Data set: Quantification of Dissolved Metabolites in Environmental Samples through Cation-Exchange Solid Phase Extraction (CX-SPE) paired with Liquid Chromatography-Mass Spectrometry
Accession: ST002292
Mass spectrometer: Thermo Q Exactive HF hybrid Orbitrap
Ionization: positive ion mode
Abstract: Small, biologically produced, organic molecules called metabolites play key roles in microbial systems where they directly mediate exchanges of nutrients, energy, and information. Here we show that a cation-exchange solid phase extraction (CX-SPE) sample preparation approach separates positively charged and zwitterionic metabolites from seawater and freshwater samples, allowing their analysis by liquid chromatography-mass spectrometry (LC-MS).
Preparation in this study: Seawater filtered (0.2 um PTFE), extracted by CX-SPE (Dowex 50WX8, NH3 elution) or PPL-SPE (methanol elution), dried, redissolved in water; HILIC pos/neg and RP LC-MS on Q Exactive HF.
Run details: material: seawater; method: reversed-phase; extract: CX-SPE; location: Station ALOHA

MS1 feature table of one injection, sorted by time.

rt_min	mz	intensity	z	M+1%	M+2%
0.92	446.991	1.7e5	-	-	-
0.92	142.547	1.5e5	-	-	-
0.92	137.071	1.5e5	-	-	-
0.92	188.128	1.4e5	-	-	-
0.92	197.056	1.4e5	-	-	-
0.92	313.007	1.3e5	-	-	-
0.92	298.129	1.3e5	-	-	-
0.92	169.061	1.2e5	-	-	-
0.92	181.134	1.1e5	-	-	-
0.92	101.108	1.0e5	-	-	-
0.92	227.139	9.3e4	-	-	-
0.92	204.087	8.7e4	-	-	-
0.92	137.060	8.1e4	-	-	-
0.92	340.028	4.4e5	-	-	-
0.92	174.113	4.2e5	-	-	-
0.92	238.108	4.1e5	-	-	-
0.92	283.058	3.6e5	-	-	-
0.92	112.040	3.4e5	-	-	-
0.92	210.113	3.1e5	-	-	-
0.92	139.538	2.6e5	-	-	-
0.92	157.134	2.3e5	-	-	-
0.92	368.023	2.2e5	-	-	-
0.92	127.527	2.2e5	-	-	-
0.92	140.107	2.2e5	-	-	-
0.92	220.043	2.1e5	-	-	-
0.92	218.005	1.7e5	-	-	-
0.92	255.098	1.6e5	-	-	-
0.92	273.145	1.6e5	-	-	-
0.92	245.150	1.4e5	-	-	-
0.92	229.089	1.3e5	-	-	-
0.92	200.103	9.4e4	-	-	-
0.93	132.066	5.0e5	-	-	-
0.93	253.111	4.9e5	1	20	-
0.93	131.039	3.7e5	-	-	-
0.93	179.017	3.6e5	-	-	-
0.93	133.541	3.0e5	-	-	-
0.93	243.059	2.3e5	-	-	-
0.93	197.027	1.6e5	-	-	-
0.93	133.086	1.4e5	-	-	-
0.93	248.038	1.1e5	-	-	-
0.93	259.032	1.1e5	-	-	-
0.93	330.166	1.0e5	-	-	-
0.93	161.006	9.9e4	-	-	-
0.93	318.155	9.9e4	-	-	-
0.93	156.040	9.4e4	-	-	-
0.93	154.086	2.7e5	-	-	-
0.93	168.102	2.4e5	-	-	-
0.93	154.057	2.0e5	-	-	-
0.93	156.051	1.3e5	-	-	-
0.93	177.036	1.3e5	-	-	-
0.93	207.012	8.9e4	-	-	-
0.94	111.044	5.4e5	-	-	-
0.94	180.102	4.4e5	-	-	-
0.94	190.155	2.3e5	-	-	-
0.94	172.059	1.9e5	-	-	-
0.94	235.049	1.7e5	-	-	-
0.94	184.097	1.6e5	-	-	-
0.95	244.064	4.8e5	-	-	-
0.95	122.060	4.5e5	-	-	-
0.95	256.118	2.7e5	-	-	-
0.95	226.144	1.5e5	-	-	-
0.95	149.940	1.1e5	-	-	-
0.95	111.056	4.0e5	-	-	-
0.95	177.055	2.5e5	-	-	-
0.95	233.100	1.5e5	-	-	-
0.95	132.004	1.4e5	-	-	-
0.95	193.097	9.9e4	-	-	-
0.95	141.091	9.3e4	-	-	-
0.95	256.176	8.6e4	-	-	-
0.96	255.011	3.2e5	-	-	-
0.96	123.056	2.5e5	-	-	-
0.96	108.081	1.2e5	-	-	-
0.96	237.032	1.0e5	-	-	-
0.96	183.040	9.7e4	-	-	-
0.96	215.139	9.2e4	-	-	-
0.96	237.087	2.9e5	-	-	-
0.96	268.176	2.1e5	-	-	-
0.96	110.522	1.2e5	-	-	-
0.96	184.003	1.1e5	-	-	-
0.96	127.050	1.1e5	-	-	-
0.96	163.017	1.0e5	-	-	-
0.96	140.082	9.4e4	-	-	-
0.96	167.963	9.0e4	-	-	-
0.96	98.072	8.2e4	-	-	-
0.97	162.033	6.0e5	-	-	-
0.97	268.155	4.4e5	-	-	-
0.97	266.175	2.6e5	-	-	-
0.97	159.113	2.0e5	-	-	-
0.97	260.095	1.0e5	-	-	-
0.97	129.053	8.7e4	-	-	-
0.97	189.060	8.7e4	-	-	-
0.97	195.968	1.7e5	-	-	-
0.97	195.959	1.5e5	-	-	-
0.97	149.953	1.4e5	-	-	-
0.97	126.972	1.2e5	-	-	-
0.97	177.958	8.7e4	-	-	-
0.97	177.552	8.2e4	-	-	-
0.98	150.014	3.8e5	-	-	-
0.98	218.975	3.8e5	-	-	-
0.98	128.019	3.1e5	-	-	-
0.98	339.069	2.7e5	-	-	-
0.98	169.097	2.5e5	-	-	-
0.98	167.549	2.3e5	-	-	-
0.98	218.984	2.2e5	-	-	-
0.98	120.981	2.0e5	-	-	-
0.98	167.090	1.6e5	-	-	-
0.98	337.017	1.4e5	-	-	-
0.98	298.042	1.1e5	-	-	-
0.98	260.002	1.0e5	-	-	-
0.98	316.053	9.9e4	-	-	-
0.98	156.984	9.7e4	-	-	-
0.98	236.985	9.2e4	-	-	-
0.98	100.510	8.6e4	-	-	-
0.98	113.024	8.2e4	-	-	-
0.98	102.971	5.8e5	-	-	-
0.98	151.035	5.0e5	1	15	17
0.98	136.076	3.6e5	-	-	-
0.98	168.016	2.6e5	-	-	-
0.98	165.055	2.2e5	-	-	-
0.98	218.012	1.7e5	-	-	-
0.98	152.107	1.5e5	-	-	-
0.98	162.007	1.4e5	-	-	-
0.98	243.105	1.4e5	-	-	-
0.98	260.151	1.0e5	-	-	-
0.98	338.012	1.0e5	-	-	-
0.98	195.992	8.4e4	-	-	-
0.99	282.170	4.8e5	1	17	-
0.99	153.066	3.0e5	-	-	-
0.99	188.564	2.1e5	-	-	-
0.99	157.047	1.6e5	-	-	-
0.99	255.944	1.6e5	-	-	-
0.99	222.504	9.7e4	-	-	-
0.99	342.213	9.6e4	-	-	-
0.99	174.954	9.1e4	-	-	-
0.99	273.127	8.5e4	-	-	-
0.99	237.001	8.4e4	-	-	-
0.99	172.956	3.0e5	-	-	-
0.99	123.081	1.9e5	-	-	-
0.99	165.046	1.8e5	-	-	-
0.99	350.012	1.2e5	-	-	-
0.99	110.522	1.2e5	-	-	-
0.99	142.123	1.1e5	-	-	-
0.99	131.930	8.2e4	-	-	-
1.00	156.138	5.3e5	-	-	-
1.00	141.102	2.1e5	-	-	-
1.00	338.996	2.1e5	-	-	-
1.00	147.031	1.6e5	-	-	-
1.00	380.023	1.6e5	-	-	-
1.00	139.087	8.5e4	-	-	-
1.00	358.940	8.2e4	-	-	-
1.00	222.113	5.0e5	1	13	-
1.00	194.081	2.7e5	-	-	-
1.00	240.123	2.5e5	-	-	-
1.00	97.040	1.3e5	-	-	-
1.00	143.068	1.1e5	-	-	-
1.00	229.155	9.6e4	-	-	-
1.00	174.033	9.4e4	-	-	-
1.01	228.033	4.7e5	-	-	-
1.01	169.032	3.3e5	-	-	-
1.01	101.071	2.4e5	-	-	-
1.01	109.076	2.3e5	-	-	-
1.01	396.969	1.9e5	-	-	-
1.01	516.990	1.1e5	-	-	-
1.01	150.055	9.8e4	-	-	-
1.01	103.051	9.4e4	-	-	-
1.01	231.105	2.3e5	-	-	-
1.01	106.066	2.2e5	-	-	-
1.01	120.056	1.9e5	-	-	-
1.01	266.139	1.4e5	-	-	-
1.01	400.038	8.8e4	-	-	-
1.02	250.108	3.7e5	-	-	-
1.02	132.066	1.4e5	-	-	-
1.02	196.133	1.4e5	-	-	-
1.02	179.082	1.2e5	-	-	-
1.02	355.018	1.0e5	-	-	-
1.02	287.992	9.6e4	-	-	-
1.02	169.024	9.3e4	-	-	-
1.03	140.071	4.6e5	-	-	-
1.03	237.054	4.1e5	-	-	-
1.03	246.965	3.5e5	-	-	-
1.03	93.045	3.3e5	-	-	-
1.03	380.000	2.7e5	-	-	-
1.03	444.003	2.4e5	-	-	-
1.03	355.976	1.9e5	-	-	-
1.03	495.057	1.6e5	-	-	-
1.03	485.018	1.4e5	-	-	-
1.03	171.113	1.2e5	-	-	-
1.03	345.968	1.1e5	-	-	-
1.03	127.076	1.0e5	-	-	-
1.03	315.958	9.9e4	-	-	-
1.03	240.948	8.7e4	-	-	-
1.03	241.155	8.3e4	-	-	-
1.03	524.995	5.6e5	1	17	-
1.03	456.075	4.6e5	1	14	-
1.03	327.980	4.3e5	-	-	-
1.03	220.027	4.0e5	-	-	-
1.03	678.989	3.9e5	1	27	-
1.03	210.149	3.6e5	-	-	-
1.03	516.968	3.5e5	1	20	-
1.03	313.991	3.4e5	-	-	-
1.03	281.974	3.4e5	-	-	-
1.03	329.018	2.9e5	-	-	-
1.03	302.488	2.5e5	-	-	-
1.03	345.991	2.3e5	-	-	-
1.03	348.050	2.0e5	-	-	-
1.03	325.034	2.0e5	-	-	-
1.03	127.087	1.8e5	-	-	-
1.03	311.493	1.7e5	-	-	-
1.03	483.968	1.7e5	-	-	-
1.03	286.165	1.7e5	-	-	-
1.03	224.983	1.6e5	-	-	-
1.03	137.023	1.6e5	-	-	-
1.03	469.980	1.4e5	-	-	-
1.03	501.980	1.0e5	-	-	-
1.03	244.028	1.0e5	-	-	-
1.03	294.980	9.6e4	-	-	-
1.03	539.960	9.5e4	-	-	-
1.03	226.071	9.4e4	-	-	-
1.03	310.129	9.0e4	-	-	-
1.03	465.986	8.4e4	-	-	-
1.04	101.060	4.2e5	-	-	-
1.04	439.048	3.9e5	-	-	-
1.04	307.024	3.7e5	-	-	-
1.04	238.107	3.5e5	-	-	-
1.04	542.022	2.9e5	-	-	-
1.04	228.123	2.3e5	-	-	-
1.04	209.043	2.2e5	-	-	-
1.04	477.979	1.9e5	-	-	-
1.04	306.002	1.9e5	-	-	-
1.04	342.945	1.9e5	-	-	-
1.04	505.951	1.8e5	-	-	-
1.04	461.030	1.5e5	-	-	-
1.04	326.994	1.2e5	-	-	-
1.04	113.071	1.2e5	-	-	-
1.04	346.968	1.2e5	-	-	-
1.04	221.092	1.1e5	-	-	-
1.04	264.123	9.4e4	-	-	-
1.04	297.947	9.3e4	-	-	-
1.04	426.977	9.3e4	-	-	-
1.04	323.503	9.2e4	-	-	-
1.04	536.084	9.0e4	-	-	-
1.04	101.116	8.9e4	-	-	-
1.04	290.980	8.5e4	-	-	-
1.04	250.144	4.6e5	-	-	-
1.04	144.102	2.7e5	-	-	-
1.04	332.002	1.8e5	-	-	-
1.04	182.118	1.4e5	-	-	-
1.04	299.086	1.2e5	-	-	-
1.04	240.160	1.2e5	-	-	-
1.04	238.144	1.1e5	-	-	-
1.04	314.950	9.5e4	-	-	-
1.04	97.077	9.3e4	-	-	-
1.04	336.979	8.3e4	-	-	-
1.05	141.034	3.0e5	-	-	-
1.05	272.092	2.5e5	-	-	-
1.05	194.045	1.5e5	-	-	-
1.05	183.077	1.4e5	-	-	-
1.05	383.971	1.3e5	-	-	-
1.05	170.027	1.9e5	-	-	-
1.05	181.097	1.3e5	-	-	-
1.06	113.024	2.5e5	-	-	-
1.06	398.022	1.6e5	-	-	-
1.06	252.160	1.3e5	-	-	-
1.06	232.154	1.2e5	-	-	-
1.06	124.076	4.6e5	-	-	-
1.06	99.045	4.4e5	-	-	-
1.06	334.978	2.4e5	-	-	-
1.06	196.028	1.8e5	-	-	-
1.06	128.036	1.1e5	-	-	-
1.07	119.031	8.6e4	-	-	-
1.07	274.111	5.8e5	1	12	-
1.07	133.086	2.7e5	-	-	-
1.07	258.080	2.3e5	-	-	-
1.07	177.112	1.7e5	-	-	-
1.07	222.504	1.1e5	-	-	-
1.07	296.150	1.1e5	-	-	-
1.07	590.037	1.1e5	-	-	-
1.07	127.050	8.2e4	-	-	-
1.08	114.092	5.2e5	-	-	-
1.08	453.069	3.0e5	-	-	-
1.08	254.139	2.7e5	-	-	-
1.08	135.548	1.5e5	-	-	-
1.08	246.070	1.3e5	-	-	-
1.08	280.176	1.2e5	-	-	-
1.08	428.016	1.2e5	-	-	-
1.08	155.560	1.1e5	-	-	-
1.08	238.180	1.1e5	-	-	-
1.08	138.566	1.0e5	-	-	-
1.08	311.124	8.4e4	-	-	-
1.08	228.060	5.9e5	-	-	-
1.08	130.069	5.7e5	-	-	-
1.08	179.567	5.3e5	-	-	-
1.08	233.039	4.6e5	-	-	-
1.08	126.042	4.0e5	-	-	-
1.08	170.562	4.0e5	-	-	-
1.08	113.065	3.9e5	-	-	-
1.08	254.160	3.3e5	-	-	-
1.08	231.084	3.2e5	-	-	-
1.08	269.086	3.1e5	-	-	-
1.08	152.128	2.9e5	-	-	-
1.08	132.073	2.9e5	-	-	-
1.08	114.049	2.7e5	-	-	-
1.08	209.102	2.6e5	-	-	-
1.08	215.028	2.6e5	-	-	-
1.08	272.027	2.4e5	-	-	-
1.08	115.076	2.3e5	-	-	-
1.08	147.056	2.2e5	-	-	-
1.08	159.054	2.0e5	-	-	-
1.08	232.583	1.9e5	-	-	-
1.08	221.075	1.8e5	-	-	-
1.08	215.110	1.7e5	-	-	-
1.08	144.052	1.6e5	-	-	-
1.08	231.000	1.5e5	-	-	-
1.08	232.081	1.4e5	-	-	-
1.08	168.060	1.3e5	-	-	-
1.08	234.077	1.3e5	-	-	-
1.08	279.075	1.2e5	-	-	-
1.08	117.091	1.2e5	-	-	-
1.08	251.103	1.1e5	-	-	-
1.08	180.160	1.0e5	-	-	-
1.08	245.121	1.0e5	-	-	-
1.08	153.057	9.7e4	-	-	-
1.08	121.101	9.6e4	-	-	-
1.08	447.347	9.1e4	-	-	-
1.08	226.129	8.8e4	-	-	-
1.08	340.117	8.7e4	-	-	-
1.09	114.534	3.1e5	-	-	-
1.09	205.044	1.9e5	-	-	-
1.09	223.097	1.2e5	-	-	-
1.09	167.068	1.1e5	-	-	-
1.09	116.547	1.1e5	-	-	-
1.09	127.058	1.0e5	-	-	-
1.09	308.016	9.7e4	-	-	-
1.09	140.034	8.5e4	-	-	-
1.09	159.077	8.2e4	-	-	-
1.09	113.060	2.4e5	-	-	-
1.09	212.114	1.9e5	-	-	-
1.09	219.054	1.4e5	-	-	-
1.09	300.202	1.3e5	-	-	-
1.09	272.171	1.1e5	-	-	-
1.10	222.149	4.1e5	1	20	-
1.10	191.139	3.3e5	-	-	-
1.10	322.017	1.6e5	-	-	-
1.10	125.037	1.3e5	-	-	-
1.11	264.160	1.9e5	-	-	-
1.11	189.124	1.8e5	-	-	-
1.11	256.100	1.6e5	-	-	-
1.11	303.126	1.1e5	-	-	-
1.11	363.044	1.1e5	-	-	-
1.11	227.049	1.0e5	-	-	-
1.11	239.049	8.7e4	-	-	-
1.11	218.012	2.6e5	-	-	-
1.11	195.113	1.8e5	-	-	-
1.11	338.012	1.1e5	-	-	-
1.11	258.043	1.1e5	-	-	-
1.11	99.014	1.1e5	-	-	-
1.12	127.125	4.4e5	-	-	-
1.12	173.130	4.4e5	-	-	-
1.12	241.017	1.7e5	-	-	-
1.12	155.107	1.5e5	-	-	-
1.12	109.092	1.2e5	-	-	-
1.12	168.138	1.1e5	-	-	-
1.12	137.096	1.0e5	-	-	-
1.13	112.040	2.2e5	-	-	-
1.13	228.160	1.6e5	-	-	-
1.13	284.113	1.2e5	-	-	-
1.13	235.957	1.0e5	-	-	-
1.13	322.979	3.4e5	-	-	-
1.13	186.113	3.3e5	-	-	-
1.13	353.012	1.4e5	-	-	-
1.13	204.123	1.2e5	-	-	-
1.13	312.202	1.1e5	-	-	-
1.13	485.000	9.5e4	-	-	-
1.14	325.017	4.3e5	1	14	-
1.14	283.990	2.2e5	-	-	-
1.14	103.055	1.7e5	-	-	-
1.14	302.001	1.4e5	-	-	-
1.14	469.005	1.2e5	-	-	-
1.14	318.983	1.1e5	-	-	-
1.14	291.029	9.7e4	-	-	-
1.14	311.985	9.3e4	-	-	-
1.14	265.980	9.3e4	-	-	-
1.14	222.076	1.3e5	-	-	-
1.14	297.996	9.5e4	-	-	-
1.14	380.974	8.2e4	-	-	-
1.15	186.124	2.4e5	-	-	-
1.15	139.087	2.3e5	-	-	-
1.15	230.970	1.1e5	-	-	-
1.15	113.071	9.8e4	-	-	-
1.15	202.144	1.1e5	-	-	-
1.17	243.105	8.4e4	-	-	-
1.17	156.984	8.6e4	-	-	-
1.18	122.097	1.8e5	-	-	-
1.18	141.037	1.7e5	-	-	-
1.18	195.959	1.4e5	-	-	-
1.18	127.076	1.3e5	-	-	-
1.18	179.948	1.3e5	-	-	-
1.18	177.950	1.2e5	-	-	-
1.19	149.955	3.4e5	-	-	-
1.19	180.066	1.7e5	-	-	-
